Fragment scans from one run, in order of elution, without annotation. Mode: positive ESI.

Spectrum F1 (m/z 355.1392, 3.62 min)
147.0808=3149
157.1015=3479
159.0810=3518
159.1166=3228
161.0964=3462
173.0963=4207
185.0967=2939
187.1120=3340
189.0915=4856
199.1123=3879
201.0919=3440
203.0705=2839
203.1070=5317
213.0916=2937
217.0867=3848
217.1222=4070
219.1021=3562
227.1070=4604
229.1230=4580
231.1010=5391
235.0967=2815
245.0819=4031
245.1173=6045
249.1112=2900
255.1018=3296
263.0900=3401
263.1277=3574
273.1128=8120
277.1088=2844
291.0867=4121
291.1230=8818
301.1075=4441
309.1356=4299
319.1201=10000
337.1324=8516
355.1348=7588

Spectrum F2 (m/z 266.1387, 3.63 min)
80.0498=3220
93.0698=453
94.0653=621
95.0857=1698
105.0700=419
107.0858=388
114.0551=537
119.0857=1110
126.0551=1571
131.0855=426
133.1012=486
145.1011=1008
146.0963=501
152.0709=1120
160.1126=414
163.0758=442
174.0907=531
174.1277=900
176.1073=407
177.0914=856
178.0868=392
191.1068=1429
192.1014=644
202.0856=436
202.1224=1787
204.1021=440
206.1172=467
208.1331=483
220.0977=1051
220.1331=2559
230.1182=687
248.0560=411
248.0921=1763
248.1289=2554
248.1652=398
266.1394=10000

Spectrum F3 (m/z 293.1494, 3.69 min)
107.0859=541
124.0760=1057
131.0857=632
133.1015=612
145.1013=679
157.1018=634
159.0808=480
159.1171=814
161.0963=535
173.0959=740
174.0917=609
175.1119=506
176.1072=1027
177.0913=499
187.0750=480
187.1123=976
201.0907=817
201.1279=678
202.1230=1843
203.1070=597
204.1385=3035
229.0852=670
229.1213=810
230.1176=930
232.1339=693
247.0934=807
247.1428=1366
248.1282=5024
249.1606=851
257.1189=554
258.1131=649
265.1551=838
275.0978=734
275.1370=2354
276.1226=2637
293.1491=10000

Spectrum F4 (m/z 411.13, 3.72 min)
173.0962=3335
185.0967=3086
187.1124=3640
199.1127=3125
215.1080=3523
227.1070=4907
229.1224=3135
231.1016=4102
241.1233=3823
243.1019=4023
255.1017=4370
257.1176=5991
259.0954=3906
273.1126=4722
283.0968=4329
283.1329=5732
285.1131=3647
287.1285=3496
301.1074=7529
301.1433=5293
303.1237=3289
305.1018=3206
311.1280=4680
319.1182=5186
329.1019=6367
329.1393=7642
347.1135=8218
347.1509=7710
357.0946=3413
357.1354=4387
365.1241=5752
375.1016=6123
375.1481=8213
393.1127=10000
393.1661=8027
411.1280=7661

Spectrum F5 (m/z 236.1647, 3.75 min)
81.0701=92
86.0967=70
94.0652=67
95.0857=99
96.0808=169
105.0699=122
107.0856=77
109.0649=51
114.0916=377
119.0857=179
122.0966=63
133.1012=73
140.1071=79
150.0916=79
152.1071=186
154.0862=66
162.0912=59
164.1069=115
173.1329=64
176.1067=91
176.1437=68
190.0851=111
190.1225=263
190.1592=112
192.1022=60
194.1541=102
200.1439=57
204.1212=109
208.1694=120
218.0825=105
218.1218=238
218.1544=2350
236.1648=10000

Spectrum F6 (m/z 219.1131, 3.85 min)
132.0445=282
132.0810=476
159.0921=6821
160.0760=10000
173.0957=220
177.1026=4180
201.1029=1914
201.1398=511
219.1144=2152

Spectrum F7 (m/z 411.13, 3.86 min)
199.1118=4170
201.0919=4043
211.1117=3762
213.1278=3567
215.1075=5195
227.1067=4158
229.1220=4514
231.1019=3572
239.1080=3464
241.1233=4207
255.1014=4392
255.1376=3574
257.1176=4934
259.0963=4214
269.1176=3960
273.1124=4351
283.0967=3809
283.1328=5601
285.1125=3909
287.1276=4326
301.1073=7432
301.1435=4639
311.1273=6084
319.1192=4844
329.1023=7017
329.1396=10000
347.1139=9976
347.1508=7319
357.1346=6392
365.1210=5264
365.1691=3433
375.1081=6782
375.1463=9365
393.1208=8687
393.1673=6567
411.1279=8428

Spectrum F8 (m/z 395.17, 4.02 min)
145.1015=3065
157.1013=3230
171.1171=4256
173.0964=3083
183.1168=4685
185.0967=3022
187.1122=3542
197.0960=3028
199.1121=3737
211.1129=2969
211.1482=8440
215.1070=3482
225.0928=3299
225.1283=3821
227.1076=4085
229.1224=4076
239.1066=3248
239.1431=2971
241.1224=4073
243.1007=3016
257.1179=4487
267.1384=3404
271.1331=3881
285.1123=5633
285.1480=2920
303.1234=4868
313.1071=4880
313.1436=5471
331.1185=8440
331.1545=6173
341.1399=3860
349.1278=5801
359.1141=6305
359.1508=6455
377.1198=10000
377.1658=4772

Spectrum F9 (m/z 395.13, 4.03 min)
145.1012=2927
159.1172=2401
169.1012=2198
171.1169=2778
183.1170=3247
189.0910=2583
199.1119=2217
211.1127=2656
211.1487=6538
213.1284=2067
215.1075=2529
227.1072=2539
229.1230=2744
239.1075=2634
239.1435=2150
241.1228=3354
243.1016=3027
257.1172=3418
267.1028=2668
267.1369=2339
271.0977=2371
285.1126=4111
285.1484=2413
289.1078=2671
303.1235=4009
313.1073=4021
313.1438=3550
331.1190=6328
331.1549=3499
341.1399=2656
349.1313=4495
359.1144=4001
359.1518=3948
377.1262=6763
377.1719=5220
395.1279=10000

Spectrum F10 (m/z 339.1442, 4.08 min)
119.0856=2441
145.1012=3052
157.1013=3083
159.0810=2411
159.1171=2964
161.0963=3086
171.1171=2817
173.0964=3633
177.0913=2861
185.0963=2964
187.1119=4163
189.0910=3101
191.1066=3105
201.0913=3711
203.1069=3425
205.1224=2888
215.1071=4141
219.1014=2549
229.0864=2693
229.1229=5449
231.1021=2477
231.1385=2549
233.1164=3386
247.0954=3860
247.1328=2842
257.1169=5464
261.1115=2751
275.0924=4224
275.1286=8413
293.1030=2915
293.1411=3875
303.1232=6538
303.1588=2500
321.0981=3965
321.1365=8506
339.1468=10000

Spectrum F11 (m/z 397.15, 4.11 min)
157.1014=2954
173.0966=2502
189.0909=2632
199.1123=3081
201.0921=2793
213.0912=2612
215.1078=3291
217.0861=2590
217.1227=2522
227.1079=3545
229.1226=3503
231.1012=2529
241.1226=4102
245.1174=3494
255.1026=2693
259.1330=2622
269.1175=3997
271.1329=3606
273.1122=4001
287.0917=2620
287.1277=6895
291.1234=2515
297.1120=3960
305.1387=3301
315.1225=8350
315.1592=3340
319.1178=3010
333.0971=2893
333.1339=9380
343.1188=4346
343.1548=2406
351.1454=4209
361.1295=8677
361.1670=2515
379.1396=10000
397.1454=7520

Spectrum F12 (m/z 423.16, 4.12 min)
109.0650=3670
185.0960=3340
211.1126=3406
213.0922=3166
225.1286=3640
227.1071=3254
229.1222=3381
239.1072=4004
241.1219=3671
253.1229=4382
255.1365=3318
257.1174=3997
267.1389=3750
269.1183=3630
271.1333=4862
285.1127=3748
295.1326=6153
297.1489=3372
299.1281=6067
313.1065=4850
313.1435=6332
323.1285=4027
331.1184=4210
331.1561=3338
341.1024=3997
341.1400=9551
345.1329=3247
359.1130=6388
359.1509=10000
369.1344=5202
377.1194=4371
377.1693=4113
387.1070=3260
387.1467=9469
405.1199=8331
405.1638=9850

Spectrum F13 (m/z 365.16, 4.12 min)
109.0650=3170
157.1017=3766
171.1170=4001
173.0960=3991
183.1169=3621
185.0965=3421
199.1122=4110
203.1071=3486
211.1123=3737
213.0919=4407
213.1276=4216
215.1071=3577
217.1224=3320
227.1069=4842
229.1227=5274
241.1227=4475
245.1142=3452
255.1019=4387
255.1384=5543
257.1178=4024
259.1319=3626
273.1129=6848
273.1489=3910
283.0974=3481
283.1332=6506
287.1299=3574
301.1076=8364
301.1442=9710
305.1099=4653
319.1194=6630
319.1570=5321
329.1042=3605
329.1401=7340
347.0679=3553
347.1156=9363
347.1549=10000

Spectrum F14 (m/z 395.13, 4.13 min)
157.1016=2830
173.0964=2812
187.1117=2394
199.1118=2603
201.0908=2976
211.1124=2595
213.1279=2644
215.1074=3113
225.1277=3337
227.1068=2585
229.1216=2932
239.1077=2798
241.1225=3704
243.1017=3013
243.1372=2336
257.1176=3542
267.1391=2472
269.1174=2356
271.0975=2399
271.1309=3242
285.1125=4639
285.1484=2820
287.1284=2622
289.1080=2401
303.1235=4224
313.1070=4607
313.1437=5547
331.1184=6782
331.1551=4497
341.1394=3164
349.1301=6094
359.1136=4373
359.1512=5229
377.1260=7207
377.1638=5195
395.1337=10000

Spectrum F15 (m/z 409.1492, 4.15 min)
157.1017=1802
173.0962=1638
183.1168=1545
201.0911=1609
211.1126=1820
213.1271=1786
215.1071=1610
225.1281=1638
227.1071=1802
229.1221=2008
239.1074=1978
241.1227=2068
243.1019=2002
253.1237=1924
255.1026=1562
255.1382=1565
257.1171=2241
271.1329=2600
281.1168=2115
283.1330=1742
285.1125=2896
299.1278=4243
303.1227=1638
309.1113=1671
317.1389=2781
327.1231=4680
327.1602=1775
331.1196=1829
345.1347=5527
355.1178=2234
355.1560=1556
363.1465=3784
373.1296=4548
373.1686=1797
391.1388=6465
409.1501=10000

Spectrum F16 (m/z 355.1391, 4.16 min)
109.0649=2512
133.1013=3650
157.1012=2852
159.1171=2435
161.0964=2900
163.0754=3132
171.1166=2406
173.0961=3232
175.0761=2444
175.1123=2754
185.0963=2769
187.1122=3364
189.0914=3179
199.1117=2634
201.1280=3191
203.1068=4424
213.0912=2622
217.0874=3015
217.1225=4246
227.1075=4131
229.1230=3547
231.1018=5098
245.1176=8159
249.1113=3064
263.1278=3511
273.1123=8491
273.1478=2832
277.1073=2534
291.1229=10000
301.1066=4111
301.1429=2764
309.1345=5317
319.1183=8999
319.1539=2952
337.1293=8955
355.1370=5615

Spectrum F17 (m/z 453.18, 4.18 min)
107.0860=5039
125.0604=4071
149.0608=4093
173.0968=4073
201.0921=4548
211.1122=5165
223.1133=4236
227.1064=5253
241.1222=5783
269.1191=5691
281.1183=4630
283.1347=6712
285.1141=4134
297.1138=4767
297.1501=4946
299.1300=4256
307.1345=4300
315.1247=4788
325.1087=4506
325.1459=5384
329.1400=7237
343.1202=4409
343.1548=7432
353.1411=5593
357.1373=4550
361.1325=4835
371.1074=5686
371.1512=9946
389.1249=7510
389.1675=9742
399.1443=5321
407.1374=4453
417.1599=8458
435.1295=6352
435.1785=10000
447.3477=5204

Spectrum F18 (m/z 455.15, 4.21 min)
83.0495=4136
109.0651=5603
125.0600=3571
135.0807=3485
161.0967=3639
201.0914=3972
215.1072=4667
227.1073=3534
239.1069=4009
241.1228=4197
253.1223=3483
269.1169=3485
281.1181=4002
283.1326=4189
285.1112=4083
299.1278=5279
301.1435=3963
313.1429=3879
327.1227=6055
327.1603=4450
331.1168=3982
345.1351=6576
355.1161=6260
355.1549=4766
363.1447=3992
373.1255=10000
373.1720=6227
377.1236=4495
391.1375=8415
401.1229=4466
401.1603=5008
409.1509=5148
419.1277=9852
419.1770=3629
437.1389=8629
447.3463=7188

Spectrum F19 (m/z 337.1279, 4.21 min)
107.0857=1771
119.0855=2050
145.1014=2175
157.1015=2706
159.0811=2368
159.1170=2513
161.0962=1777
171.1171=2676
173.0960=2988
185.0965=2449
185.1325=2064
187.1117=2778
189.0905=1956
199.1120=2702
201.1281=2188
203.1068=2704
213.0917=2313
213.1271=2133
215.1066=1915
217.0870=1798
217.1223=2740
227.1073=2971
229.1213=2334
231.1014=3393
231.1376=2207
245.1168=4402
255.1005=2392
255.1379=2371
273.1128=5849
273.1488=4075
291.1245=4648
301.1082=3355
301.1450=3094
319.1203=5429
319.1581=4694
337.1296=10000

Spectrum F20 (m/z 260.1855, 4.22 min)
79.0542=757
80.0494=763
81.0701=2889
91.0540=839
93.0701=1795
95.0855=2486
97.0648=917
105.0699=1687
107.0857=2438
109.0647=800
109.1007=767
110.0600=1123
119.0852=1176
121.0643=1030
121.1008=1319
133.1007=1238
135.1163=841
140.1063=988
145.1008=977
147.1173=1530
155.1062=1251
161.1326=2370
163.1115=1570
171.1163=935
178.1594=1471
188.1423=887
189.1280=1380
197.0699=1073
206.1544=8395
207.1379=1881
224.1649=9893
225.1482=477
242.0821=958
242.1177=1126
242.1751=9579
260.1846=10000

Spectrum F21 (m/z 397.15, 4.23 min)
109.0650=2864
157.1013=2432
173.0965=3186
177.0914=2957
187.1122=2698
189.0909=2473
199.1124=2898
201.0910=2729
213.0908=2537
215.1075=3115
217.1227=2678
225.1289=2439
227.1081=3550
229.1228=2852
231.1021=2507
241.1235=3286
243.1383=2756
245.1170=3269
255.1018=3201
259.1332=2937
269.1174=4929
271.1327=3025
273.1126=3682
287.1279=7061
291.1232=2632
297.1119=3435
305.1389=4155
315.1227=7954
315.1598=2754
319.1185=2871
333.1339=10000
343.1185=3943
351.1454=4353
361.1292=7866
379.1388=8896
397.1448=7163

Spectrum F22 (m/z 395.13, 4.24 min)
157.1017=2063
161.0966=1962
199.1126=1902
201.0912=1906
211.1123=1926
213.1277=2150
215.1067=2554
225.1278=2412
227.1071=2400
229.1228=2213
239.1066=2234
241.1226=2241
243.1024=2290
253.1230=1968
257.1177=2815
267.1031=2155
267.1359=1997
271.0992=2266
271.1317=2844
285.1122=4045
285.1483=2852
287.1282=2094
289.1072=2024
303.1229=3479
313.1070=3516
313.1433=4238
331.1175=5449
331.1548=3853
341.1018=1951
341.1395=2483
349.1294=4355
359.1132=4036
359.1513=4321
377.1246=5503
377.1631=5015
395.1331=10000

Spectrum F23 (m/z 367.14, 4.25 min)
162.1029=665
188.0821=2358
215.1069=210
229.1223=213
257.1176=264
275.1281=204
278.1500=814
285.1122=225
303.1231=401
321.1349=219
322.1400=10000
331.1182=307
349.1311=436

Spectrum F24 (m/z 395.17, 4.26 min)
109.0650=3015
157.1014=3020
199.1125=2910
211.1125=2944
213.1281=3546
215.1070=4946
225.1287=2954
227.1073=3607
229.1223=3523
241.1223=4344
243.1018=4334
243.1387=3218
253.1230=3080
257.1174=4061
267.1027=2828
267.1380=3161
269.1180=2803
271.1024=3070
271.1331=3792
275.1285=3033
285.1122=6299
285.1484=5488
287.1282=3146
303.1231=4283
313.1068=5690
313.1433=7638
317.1395=2766
331.1180=8452
331.1550=6464
341.1398=3930
349.1295=6050
359.1135=6151
359.1514=5966
377.1241=8197
377.1635=9058
395.1738=10000

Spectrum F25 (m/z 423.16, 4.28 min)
109.0648=2977
123.0805=2990
157.1013=3447
185.0959=2950
211.1125=3236
215.1072=3707
223.0937=3829
227.1065=3556
239.1066=3303
241.1221=3210
243.1390=3327
253.1231=3174
257.1172=3228
269.1178=3549
271.1332=3250
281.1174=3673
295.1324=4734
297.1484=3183
299.1279=4377
313.1071=4363
313.1439=5927
317.1389=3245
323.1280=3645
331.1179=2959
331.1546=3718
341.1023=2955
341.1400=7955
359.1100=4916
359.1514=8878
369.1340=3886
377.1246=4235
377.1668=3729
387.0976=3112
387.1461=8891
405.1171=4676
405.1598=10000

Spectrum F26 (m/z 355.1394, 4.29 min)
133.1015=2471
157.1014=2771
159.0805=2362
159.1172=2389
161.0966=2659
171.1170=2622
173.0968=2783
175.1117=3320
177.0912=2832
185.0963=2756
187.1118=3420
189.0914=3086
199.1119=2482
201.0908=2478
201.1277=2966
203.1069=4663
217.0871=2285
217.1224=3149
227.1073=3860
229.1227=2632
231.1020=4995
231.1388=2358
245.1175=7080
247.1326=2871
249.1122=2435
255.1011=2491
263.1278=3867
273.1124=7266
273.1483=2805
291.1230=10000
301.1070=3201
301.1432=2256
309.1336=5088
319.1184=7695
319.1548=2307
337.1275=8506

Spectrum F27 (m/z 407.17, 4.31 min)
109.0651=2248
157.1015=1974
159.0809=2080
173.0963=2118
185.0960=2279
199.1121=2403
211.1123=2105
215.1075=2451
223.1132=2325
227.1078=2113
241.1227=2874
253.1231=3126
255.1017=2048
269.1180=2898
279.1381=2205
281.1175=2093
283.1023=2221
283.1328=2220
287.1286=2126
297.1120=3691
297.1485=4078
299.1281=2431
301.1438=2167
315.1233=3590
315.1593=2681
325.1073=2416
325.1442=5075
343.1184=5420
343.1559=5225
361.1259=4233
361.1663=2498
371.1115=3198
371.1511=4580
389.1170=6919
389.1696=6967
407.1752=10000

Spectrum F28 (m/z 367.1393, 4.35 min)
119.0858=2136
145.1016=2522
157.1015=2494
159.1172=2114
171.1169=2791
173.0965=3101
187.1120=3271
201.0913=2603
203.1072=2322
211.1122=2291
213.1278=2605
215.1070=3945
217.1229=2515
229.1227=4260
239.1082=2625
241.1225=2419
243.1016=2800
243.1382=3010
257.1174=6304
257.1542=2693
259.1329=3149
261.1122=3088
275.1280=5879
285.1122=5942
285.1485=3406
303.1228=9160
303.1588=3333
313.1070=2502
313.1432=2917
321.1345=5249
331.1182=5757
331.1551=4355
335.1240=2954
349.1296=9521
349.1686=4324
367.1397=10000

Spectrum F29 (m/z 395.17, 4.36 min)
157.1016=2739
171.1173=2644
173.0962=2751
183.1167=2632
199.1117=3430
211.1123=2554
215.1072=3135
227.1073=2839
229.1219=2988
239.1077=3489
241.1225=3882
243.1011=2988
243.1368=3486
253.1229=2856
257.1176=4097
267.1378=3052
269.1186=2791
271.1328=3552
285.1121=4846
285.1483=4597
287.1285=2961
295.1323=3450
303.1227=3962
313.1067=3958
313.1430=7021
317.1394=2922
331.1176=8770
331.1549=6533
341.1391=3994
349.1293=5693
349.1664=3022
359.1129=5034
359.1505=7417
377.1239=7549
377.1632=7451
395.1718=10000

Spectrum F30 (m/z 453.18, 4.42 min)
95.0493=3159
107.0855=3459
109.0653=3909
119.0859=3157
121.0653=3394
123.0807=3704
147.0805=3328
163.0759=3130
173.0965=3674
199.1121=3328
213.0912=3511
227.1077=3303
237.1280=3164
241.1221=3645
253.1224=3269
269.1176=3198
283.1326=4512
297.1485=3962
311.1281=4207
325.1428=4348
329.1393=3955
343.1193=4937
343.1535=4355
345.1346=3127
353.1383=5469
371.1121=3179
371.1504=8848
389.1230=4387
389.1642=8037
399.1453=6240
407.1716=4604
417.1585=10000
435.1216=3145
435.1722=9053
447.3484=5010
453.1811=7949

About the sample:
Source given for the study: environmental samples
MS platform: Q Exactive
Preparation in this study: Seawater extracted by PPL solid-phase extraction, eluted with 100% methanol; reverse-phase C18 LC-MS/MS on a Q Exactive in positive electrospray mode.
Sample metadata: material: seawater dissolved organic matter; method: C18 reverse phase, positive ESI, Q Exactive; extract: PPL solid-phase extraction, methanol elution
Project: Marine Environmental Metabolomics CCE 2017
